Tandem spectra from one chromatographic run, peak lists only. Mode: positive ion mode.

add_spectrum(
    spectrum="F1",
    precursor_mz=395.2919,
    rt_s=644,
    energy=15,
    masses=[381.153, 368.125, 266.171, 241.159, 147.068, 123.071, 109.125, 94.883, 91.069, 83.107],
    heights=[67, 62, 54, 77, 58, 100, 56, 92, 51, 90]
)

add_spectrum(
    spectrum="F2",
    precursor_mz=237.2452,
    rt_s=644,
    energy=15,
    masses=[235.114, 178.107, 145.100, 95.107],
    heights=[61, 83, 100, 96]
)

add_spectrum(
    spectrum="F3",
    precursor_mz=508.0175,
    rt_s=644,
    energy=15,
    masses=[508.018, 495.335, 410.051, 410.037, 330.085, 310.265, 255.218, 194.100, 136.084, 72.101],
    heights=[7, 7, 8, 6, 16, 7, 6, 7, 100, 6]
)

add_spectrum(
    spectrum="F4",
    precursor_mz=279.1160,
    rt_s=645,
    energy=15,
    masses=[279.119, 276.872, 221.887, 202.072, 201.072, 201.065, 183.057, 71.008, 63.093, 52.962],
    heights=[63, 32, 45, 40, 100, 33, 25, 38, 25, 33]
)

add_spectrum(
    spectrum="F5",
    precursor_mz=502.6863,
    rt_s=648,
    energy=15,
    masses=[497.356, 428.054, 262.154, 261.150, 159.083, 142.108, 136.085, 132.071, 121.125, 99.077],
    heights=[7, 26, 8, 100, 10, 9, 73, 12, 6, 6]
)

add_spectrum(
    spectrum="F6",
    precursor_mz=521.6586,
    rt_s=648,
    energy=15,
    masses=[521.654, 477.039, 298.050, 261.154, 254.242, 203.839, 136.956, 136.087, 136.081, 72.064],
    heights=[41, 35, 26, 32, 38, 62, 100, 72, 35, 36]
)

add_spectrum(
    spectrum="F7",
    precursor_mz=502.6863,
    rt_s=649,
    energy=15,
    masses=[428.056, 263.147, 262.156, 261.150, 243.139, 184.122, 159.083, 136.085, 132.072, 72.064],
    heights=[20, 10, 17, 100, 11, 8, 10, 83, 9, 7]
)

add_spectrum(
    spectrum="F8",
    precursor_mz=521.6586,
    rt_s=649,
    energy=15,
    masses=[410.040, 397.074, 355.154, 341.118, 331.103, 312.072, 221.010, 136.952, 136.083, 118.946],
    heights=[27, 30, 26, 42, 35, 34, 46, 41, 100, 50]
)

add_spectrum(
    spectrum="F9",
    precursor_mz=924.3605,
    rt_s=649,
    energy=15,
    masses=[924.366, 499.358, 499.349, 498.359, 497.355, 427.358, 395.289, 348.093, 261.152, 136.084],
    heights=[33, 13, 8, 30, 100, 9, 8, 27, 7, 14]
)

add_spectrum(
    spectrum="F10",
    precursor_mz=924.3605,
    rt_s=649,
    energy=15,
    masses=[924.365, 790.326, 499.354, 498.362, 497.358, 395.291, 348.092, 261.150, 136.086, 136.081],
    heights=[39, 4, 8, 29, 100, 8, 23, 4, 8, 6]
)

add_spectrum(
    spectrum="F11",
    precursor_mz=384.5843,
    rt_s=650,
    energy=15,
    masses=[356.783, 342.178, 317.066, 312.893, 298.012, 281.241, 261.146, 184.157, 146.052, 136.085],
    heights=[33, 35, 62, 67, 37, 66, 74, 40, 40, 100]
)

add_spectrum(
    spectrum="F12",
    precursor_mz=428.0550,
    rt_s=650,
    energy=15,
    masses=[428.056, 383.276, 330.088, 324.354, 305.132, 264.214, 141.092, 136.108, 136.085, 102.988],
    heights=[15, 22, 23, 16, 15, 14, 23, 22, 100, 14]
)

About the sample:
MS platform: Waters SYNAPT G2-S
